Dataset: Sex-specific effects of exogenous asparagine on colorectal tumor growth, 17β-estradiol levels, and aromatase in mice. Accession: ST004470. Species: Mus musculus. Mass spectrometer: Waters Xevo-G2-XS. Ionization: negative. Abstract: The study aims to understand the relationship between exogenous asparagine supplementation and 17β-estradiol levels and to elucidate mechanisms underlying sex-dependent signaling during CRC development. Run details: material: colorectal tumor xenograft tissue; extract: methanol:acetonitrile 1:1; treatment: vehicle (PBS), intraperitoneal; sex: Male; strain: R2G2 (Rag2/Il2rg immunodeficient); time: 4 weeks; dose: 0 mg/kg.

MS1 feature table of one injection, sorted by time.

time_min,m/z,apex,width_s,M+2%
0.08,282.258,1.9e3,3,-
0.09,774.558,9.7e2,19,-
0.09,832.629,1.3e3,1,-
0.10,227.206,9.4e2,3,-
0.11,859.700,9.2e2,3,-
0.12,770.577,1.1e3,3,-
0.13,830.612,1.2e3,5,-
0.14,256.238,1.3e3,2,-
0.14,699.523,1.5e3,4,-
0.15,832.623,1.5e3,6,-
0.15,297.159,1.3e3,2,-
0.16,810.657,1.1e3,4,-
0.16,305.821,1.0e3,11,-
0.17,702.005,1.0e3,20,-
0.18,751.560,1.7e3,18,-
0.18,297.159,1.5e3,3,-
0.18,779.582,1.3e3,12,-
0.18,227.203,9.2e2,14,-
0.19,808.633,8.9e2,6,-
0.22,806.602,1.1e3,2,-
0.22,718.544,1.1e3,6,-
0.22,810.537,9.4e2,4,-
0.22,859.706,8.9e2,8,-
0.24,279.239,2.6e3,3,-
0.24,792.585,1.1e3,5,-
0.25,794.576,1.3e3,12,-
0.25,806.605,1.2e3,11,-
0.26,778.577,2.7e3,17,-
0.27,785.520,1.1e3,19,-
0.27,672.507,1.3e3,24,-
0.27,810.648,1.1e3,13,-
0.27,755.591,9.6e2,17,-
0.28,767.559,1.4e3,3,-
0.28,746.526,1.2e3,10,-
0.29,253.218,1.5e3,11,-
0.30,297.160,1.4e3,4,-
0.30,782.617,1.3e3,11,-
0.31,256.241,1.1e3,3,-
0.31,702.553,2.3e3,10,-
0.32,832.631,1.4e3,3,-
0.32,282.254,1.4e3,15,-
0.32,297.155,1.2e3,2,-
0.32,802.583,1.1e3,5,-
0.32,822.590,9.3e2,16,-
0.33,827.530,1.1e3,15,-
0.33,741.535,1.3e3,21,-
0.34,832.624,1.5e3,8,-
0.34,795.570,1.4e3,8,-
0.34,792.582,1.1e3,4,-
0.34,830.603,1.5e3,21,-
0.34,256.238,1.4e3,4,-
0.34,718.550,1.1e3,13,-
0.35,144.966,4.4e3,3,-
0.35,804.590,2.9e3,17,-
0.35,114.010,2.6e3,3,-
0.35,118.005,2.6e3,3,-
0.35,498.939,2.5e3,3,-
0.35,165.022,1.7e3,3,-
0.35,154.042,1.5e3,3,-
0.35,179.037,1.2e3,3,-
0.35,649.135,9.6e2,3,-
0.35,186.985,3.4e3,2,-
0.35,140.026,3.4e3,3,-
0.35,283.267,3.3e3,5,-
0.35,167.038,2.6e3,4,-
0.35,194.049,2.2e3,3,-
0.35,289.034,1.8e3,2,-
0.35,717.536,1.5e3,13,-
0.35,180.033,1.2e3,4,-
0.35,458.995,1.0e3,3,-
0.35,408.999,1.0e3,4,-
0.36,144.022,6.3e3,3,-
0.36,116.025,5.8e3,4,-
0.36,117.021,2.9e3,3,-
0.36,279.235,2.2e3,3,-
0.36,209.049,2.1e3,3,-
0.36,274.086,1.8e3,3,-
0.36,169.054,1.8e3,1,-
0.36,156.033,1.3e3,3,-
0.36,250.077,1.3e3,3,-
0.36,195.034,1.3e3,2,-
0.36,108.987,1.1e3,1,-
0.36,746.573,1.1e3,3,-
0.36,166.042,1.1e3,3,-
0.36,130.041,1.1e3,3,-
0.36,240.045,1.0e3,2,-
0.36,372.980,1.0e3,3,-
0.36,205.054,9.6e2,2,-
0.36,81.976,9.3e2,3,-
0.36,132.022,6.0e3,3,-
0.36,172.054,5.8e3,3,-
0.36,170.038,4.4e3,3,-
0.36,223.064,4.1e3,3,-
0.36,198.070,3.9e3,3,-
0.36,158.037,3.8e3,6,-
0.36,239.069,3.6e3,3,-
0.36,98.950,2.1e3,3,-
0.36,151.016,1.7e3,3,-
0.36,171.032,1.6e3,2,-
0.36,206.052,1.2e3,4,-
0.36,110.000,1.1e3,3,-
0.36,230.051,1.0e3,3,-
0.36,354.168,9.4e2,2,-
0.36,220.066,8.9e2,3,-
0.37,168.023,6.0e3,3,-
0.37,155.037,4.7e3,3,-
0.37,272.086,3.5e3,3,-
0.37,227.061,3.2e3,3,-
0.37,146.037,2.7e3,5,-
0.37,341.184,1.6e3,3,-
0.37,206.047,1.2e3,4,-
0.37,305.087,1.2e3,7,-
0.37,191.046,1.1e3,4,-
0.37,327.168,1.1e3,2,-
0.37,374.995,1.0e3,3,-
0.37,322.982,1.0e3,2,-
0.37,757.601,9.2e2,2,-
0.37,859.700,8.9e2,2,-
0.37,152.977,4.2e3,2,-
0.37,530.974,3.1e3,2,-
0.37,594.975,2.7e3,2,-
0.37,509.337,2.6e3,3,19
0.37,745.570,2.5e3,7,-
0.37,200.048,2.3e3,5,-
0.37,131.038,2.1e3,2,-
0.37,644.968,1.7e3,3,-
0.37,157.042,1.6e3,5,-
0.37,317.145,1.4e3,2,-
0.37,580.972,1.4e3,3,-
0.37,211.028,1.2e3,2,-
0.37,694.968,1.1e3,3,-
0.37,612.961,9.6e2,3,-
0.37,94.005,9.2e2,2,-
0.38,105.920,7.0e3,3,-
0.38,346.980,6.9e3,3,-
0.38,494.978,6.8e3,3,-
0.38,196.054,5.9e3,3,-
0.38,480.978,5.9e3,3,-
0.38,544.975,4.1e3,3,-
0.38,161.037,3.4e3,5,-
0.38,271.088,2.8e3,2,-
0.38,103.922,2.5e3,3,-
0.38,257.084,2.1e3,4,-
0.38,107.921,1.2e3,3,-
0.38,208.031,1.2e3,2,-
0.38,285.120,1.1e3,3,-
0.38,101.924,1.0e3,3,-
0.38,568.971,1.0e3,3,-
0.38,89.015,1.0e3,3,-
0.38,278.070,9.2e2,2,-
0.38,251.059,9.1e2,3,-
0.38,444.979,7.6e3,3,-
0.38,202.027,5.1e3,4,-
0.38,269.049,4.6e3,1,-
0.38,349.247,4.4e3,3,-
0.38,152.036,3.5e3,4,-
0.38,308.008,3.3e3,3,-
0.38,271.084,2.9e3,3,-
0.38,318.985,2.4e3,3,-
0.38,351.021,2.1e3,2,-
0.38,91.030,2.0e3,4,-
0.38,229.021,1.5e3,3,-
0.38,109.030,1.4e3,4,-
0.38,308.161,1.3e3,4,-
0.38,433.220,1.2e3,3,-
0.38,222.078,1.2e3,4,-
0.38,102.924,1.1e3,3,-
0.39,339.983,3.6e3,3,15
0.39,107.026,2.6e3,4,-
0.39,173.230,2.1e3,2,-
0.39,255.072,1.8e3,1,-
0.39,260.034,1.8e3,2,-
0.39,283.115,1.6e3,3,-
0.39,384.951,9.2e2,2,-
0.40,254.073,6.2e3,4,-
0.40,353.039,5.2e3,3,10
0.40,218.989,3.1e3,3,-
0.40,351.226,3.0e3,4,-
0.40,365.242,3.0e3,2,-
0.40,462.211,1.1e3,3,-
0.40,461.137,9.7e2,2,-
0.40,94.038,9.3e2,3,-
0.40,550.291,7.2e3,3,10
0.40,661.297,6.1e3,2,-
0.40,363.022,3.8e3,3,-
0.40,639.315,2.4e3,3,-
0.40,147.057,1.4e3,4,-
0.40,677.268,1.3e3,2,-
0.40,322.219,1.2e3,3,-
0.40,365.038,9.6e2,4,-
0.40,546.277,9.4e2,2,-
0.41,931.631,6.3e3,2,25
0.41,153.020,5.6e3,3,-
0.41,533.300,4.4e3,3,-
0.41,323.193,3.5e3,3,-
0.41,395.255,3.1e3,3,-
0.41,203.004,3.0e3,9,-
0.41,493.343,2.7e3,3,-
0.41,661.451,2.5e3,3,-
0.41,731.475,1.7e3,2,-
